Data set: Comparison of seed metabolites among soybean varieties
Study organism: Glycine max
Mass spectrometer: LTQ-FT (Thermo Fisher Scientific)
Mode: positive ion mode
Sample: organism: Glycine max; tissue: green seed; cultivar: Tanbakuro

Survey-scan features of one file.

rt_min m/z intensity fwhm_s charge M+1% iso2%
42.29 709.515 1.4e3 159 - - -
42.29 686.452 9.3e2 12 - - -
42.32 1139.700 1.8e3 51 - - -
42.32 1140.746 1.5e3 46 - - -
42.32 1140.571 1.2e3 34 - - -
42.36 1142.659 1.7e3 54 - - -
42.36 1119.830 1.6e3 26 - - -
42.36 626.280 1.4e3 52 - - -
42.36 810.395 1.2e3 34 2 117 -
42.36 1132.834 1.2e3 64 1 82 -
42.36 687.494 1.2e3 32 - - -
42.36 781.608 1.1e3 17 - - -
42.40 710.475 4.0e3 128 - - -
42.40 811.920 2.1e3 63 - - -
42.40 693.468 1.2e3 90 - - -
42.40 780.628 8.5e2 17 - - -
42.44 599.385 1.8e3 24 - - -
42.44 382.029 1.7e3 36 - - -
42.44 625.292 1.0e3 27 - - -
42.44 741.481 9.8e2 29 - - -
42.48 727.511 2.9e3 134 - - -
42.48 1102.757 1.3e3 36 - - -
42.48 1101.828 9.1e2 26 - - -
42.48 610.299 8.7e2 19 - - -
42.52 376.019 2.2e3 91 - - -
42.52 693.417 1.9e3 112 - - -
42.52 599.425 1.5e3 32 - - -
42.52 739.461 1.1e3 10 - - -
42.52 810.349 1.0e3 26 - - -
42.56 1133.706 1.2e3 26 - - -
42.56 782.497 1.0e3 35 - - -
42.56 376.005 7.4e2 10 - - -
42.61 1494.522 2.1e3 36 - - -
42.61 687.491 1.7e3 17 - - -
42.61 693.401 1.2e3 17 - - -
42.61 752.487 1.1e3 47 - - -
42.65 700.491 1.4e3 124 - - -
42.65 1119.869 1.0e3 29 - - -
42.65 378.050 9.9e2 46 - - -
42.69 435.251 3.0e3 20 - - -
